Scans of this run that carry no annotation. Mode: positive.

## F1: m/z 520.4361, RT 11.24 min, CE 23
71.9220 95
83.9900 100
90.0722 79
107.8975 78
220.8188 98
231.7620 82

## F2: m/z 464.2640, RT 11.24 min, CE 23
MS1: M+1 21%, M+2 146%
100.9183 88
125.8991 88
155.1723 79
191.2232 86
333.6923 100
361.1390 84

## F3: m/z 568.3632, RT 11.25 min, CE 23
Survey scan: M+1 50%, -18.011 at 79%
84.0022 45
118.9538 48
120.9573 48
139.8208 44
147.8827 45
239.9881 54
251.2551 45
483.2726 100
499.1186 48

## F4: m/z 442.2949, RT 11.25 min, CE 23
50.9073 18
119.1239 21
137.9383 19
288.9006 23
345.6985 20
425.1758 22
442.2997 100

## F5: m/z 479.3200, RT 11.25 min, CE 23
51.4686 91
66.4906 100
77.6767 100
86.2472 98
118.4358 83
127.6069 98
186.1242 91
200.3826 99
262.3998 94
334.9356 100

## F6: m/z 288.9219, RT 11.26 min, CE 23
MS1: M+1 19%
64.0907 28
90.9767 76
156.0323 30
164.9035 35
186.9962 27
202.0656 49
217.2769 32
220.9344 100
256.2629 34

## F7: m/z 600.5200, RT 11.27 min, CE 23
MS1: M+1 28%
108.0340 83
188.0594 83
207.1532 80
332.2500 100
338.2337 97
362.1088 90
573.0790 92

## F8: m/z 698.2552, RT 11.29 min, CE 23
76.9748 16
82.8768 19
82.8878 17
102.1277 100
197.0561 14
198.1218 16
221.0837 23
239.0952 34
295.1038 57
303.8731 20
369.1228 34
371.7626 16
397.3303 40
432.3404 14
453.3947 22
509.4560 60
537.4885 24
649.1532 17
661.3025 15

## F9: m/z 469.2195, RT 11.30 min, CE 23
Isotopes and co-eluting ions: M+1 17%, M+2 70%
256.8084 4
272.9913 4
345.0747 4
376.9143 5
469.2197 100

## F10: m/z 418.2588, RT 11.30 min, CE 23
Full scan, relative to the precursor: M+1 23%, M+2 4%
118.0675 81
154.1351 72
247.1155 100
308.7858 79

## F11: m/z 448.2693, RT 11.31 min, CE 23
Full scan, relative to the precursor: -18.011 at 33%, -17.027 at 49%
79.0173 62
152.8114 49
175.9468 54
188.9001 50
202.0658 100
221.8661 51
338.8345 54
376.3622 48
430.1481 80

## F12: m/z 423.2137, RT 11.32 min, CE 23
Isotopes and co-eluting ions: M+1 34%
71.0855 1
89.0597 4
133.0861 2
347.9867 1
409.7666 1
423.2141 100

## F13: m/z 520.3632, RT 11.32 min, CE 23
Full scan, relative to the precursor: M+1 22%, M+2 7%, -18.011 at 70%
77.0581 52
80.9700 51
123.9466 58
152.9893 50
169.7992 59
202.0890 100
221.1138 55
362.8686 59
495.4518 54

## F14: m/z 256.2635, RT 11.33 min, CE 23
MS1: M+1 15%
256.2631 100

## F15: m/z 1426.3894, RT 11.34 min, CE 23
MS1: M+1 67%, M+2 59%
174.0045 17
221.0848 59
225.0435 32
239.0948 29
281.0521 34
299.0610 57
355.0699 100
356.0719 39
359.0282 38
415.0367 26
429.0897 50
431.0853 29
503.1059 20

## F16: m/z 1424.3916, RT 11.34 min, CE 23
174.7862 17
178.9672 19
202.0889 27
221.0848 50
225.0428 39
239.0954 33
280.8280 18
281.0524 47
285.2044 16
295.1042 18
299.0622 62
341.0178 25
355.0697 100
359.0291 34
365.7781 17
415.0364 21
427.4423 18
429.0888 70
785.4147 18
870.0856 18
893.9219 19

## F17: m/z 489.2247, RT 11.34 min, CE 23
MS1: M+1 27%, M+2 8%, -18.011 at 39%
70.0606 1
202.0656 2
341.2826 1
377.1872 2
385.9751 1
418.9963 1
433.2512 3
489.2253 100

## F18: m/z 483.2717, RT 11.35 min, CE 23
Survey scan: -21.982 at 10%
69.9663 30
79.0326 27
83.8797 37
89.0600 32
107.9667 44
133.0859 57
177.1123 36
209.1175 37
358.7841 32
399.1779 100
467.3572 97

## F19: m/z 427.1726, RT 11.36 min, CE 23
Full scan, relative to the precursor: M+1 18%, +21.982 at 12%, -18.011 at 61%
105.9860 3
145.0913 3
293.1543 3
341.9272 3
385.6614 3
415.0152 2
427.1725 100

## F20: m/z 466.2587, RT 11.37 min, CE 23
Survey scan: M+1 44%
88.0046 100
156.0338 83
159.0375 76
164.9122 87
169.8958 80
174.0683 80
182.0557 78
224.7867 70
276.7780 89
353.3483 84

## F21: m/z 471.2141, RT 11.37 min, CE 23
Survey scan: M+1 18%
58.0589 4
62.9106 3
237.1330 7
405.3209 5
471.2137 100

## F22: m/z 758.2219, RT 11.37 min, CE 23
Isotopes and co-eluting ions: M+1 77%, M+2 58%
91.0574 5
149.0449 8
167.0557 11
221.0842 20
224.8213 3
225.0433 12
239.0954 16
281.0510 29
290.0479 4
295.1039 6
299.0616 100
341.0188 10
344.9759 4
355.0695 40
359.0278 34
359.0510 4
365.1402 4
369.1210 5
415.0372 45
429.0883 61
443.0240 4
503.1069 56
758.2227 5

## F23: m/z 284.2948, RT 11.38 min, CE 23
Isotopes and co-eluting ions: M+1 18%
284.2946 100

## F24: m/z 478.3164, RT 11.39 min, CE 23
93.9867 88
101.9574 81
149.8827 83
172.8888 90
248.9869 81
252.0091 89
421.1379 89
421.1731 100

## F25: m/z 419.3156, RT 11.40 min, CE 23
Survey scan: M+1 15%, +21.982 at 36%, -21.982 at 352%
91.9017 55
132.9986 55
140.9107 52
363.1712 100

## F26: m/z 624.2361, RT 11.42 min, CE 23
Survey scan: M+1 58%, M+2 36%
81.9264 52
201.9701 60
217.0756 51
239.0944 100
267.1414 50
299.0604 44
309.9524 48
357.8567 46
467.2645 52

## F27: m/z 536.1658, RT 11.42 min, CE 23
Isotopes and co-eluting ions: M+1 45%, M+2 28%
59.0863 22
103.9959 30
179.8952 26
281.0508 28
295.1828 20
299.0623 100
415.0365 34
417.4534 24
503.1051 34

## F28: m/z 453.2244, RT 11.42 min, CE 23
57.0699 8
81.0697 11
89.0768 7
95.0855 5
109.1011 6
127.1119 9
155.1432 15
183.1743 8
329.9648 5
372.4391 5
453.2245 100

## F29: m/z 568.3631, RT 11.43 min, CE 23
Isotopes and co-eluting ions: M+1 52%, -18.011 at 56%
88.9783 100
113.0391 75
151.0595 77
200.9750 83
205.2173 75
210.1203 74
233.1698 71
261.7641 80
457.8353 82

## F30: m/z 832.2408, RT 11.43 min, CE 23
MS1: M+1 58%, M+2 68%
107.0033 6
129.8236 6
221.0849 11
239.0963 10
281.0513 14
299.0625 33
355.0697 100
359.0291 7
415.0378 10
429.0890 23
534.3563 6
764.3850 6
806.3859 7

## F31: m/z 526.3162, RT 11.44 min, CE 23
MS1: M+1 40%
89.0286 48
94.9374 56
113.8899 55
133.0856 60
327.2019 100
388.4138 50
414.6502 51
441.2239 91
473.1654 57

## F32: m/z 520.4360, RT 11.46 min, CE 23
82.0765 88
124.0722 83
151.9064 98
163.2056 100
258.2998 84
352.8309 95

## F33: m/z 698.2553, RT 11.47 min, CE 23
102.1278 100
166.2092 25
221.0842 28
250.1367 21
250.1911 22
295.1029 50
369.1211 58
397.3316 32
433.9673 23
457.9319 28
481.4225 33
509.4566 48
537.4901 33

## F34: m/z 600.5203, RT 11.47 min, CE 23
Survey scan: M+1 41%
80.0506 69
81.9268 81
85.9865 84
191.0381 79
321.0865 100

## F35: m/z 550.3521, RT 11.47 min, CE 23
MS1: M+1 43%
60.9262 91
71.0558 93
198.8951 100
301.2392 95
526.9355 85

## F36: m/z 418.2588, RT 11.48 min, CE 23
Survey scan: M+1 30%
113.8553 91
120.0767 82
238.2650 89
321.1774 92
409.2442 92
418.2574 100

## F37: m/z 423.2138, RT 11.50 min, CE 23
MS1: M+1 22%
54.0808 2
89.0595 3
90.0681 1
133.0858 2
168.9294 1
423.2140 100

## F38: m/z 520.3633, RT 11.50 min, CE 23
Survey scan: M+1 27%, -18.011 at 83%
62.9338 82
71.9986 79
115.1344 75
225.9221 100
309.3748 96
453.1902 82

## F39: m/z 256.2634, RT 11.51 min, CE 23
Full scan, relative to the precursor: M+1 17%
256.1856 1
256.2633 100

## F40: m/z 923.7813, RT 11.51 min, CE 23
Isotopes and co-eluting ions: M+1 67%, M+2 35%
103.9656 90
125.1585 96
290.7213 97
384.9536 86
459.7534 89
666.6966 100

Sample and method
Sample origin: Homo sapiens
Acquired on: Thermo Orbitrap Exploris 240
Study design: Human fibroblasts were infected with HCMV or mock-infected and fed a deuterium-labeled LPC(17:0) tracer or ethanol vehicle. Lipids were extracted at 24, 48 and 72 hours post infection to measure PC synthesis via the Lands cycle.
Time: 48 hours post infection
Treatment: HCMV infection (TB40/E-GFP)
Strain: HFF-hTERT fibroblasts
Material: cultured fibroblast cells
Sample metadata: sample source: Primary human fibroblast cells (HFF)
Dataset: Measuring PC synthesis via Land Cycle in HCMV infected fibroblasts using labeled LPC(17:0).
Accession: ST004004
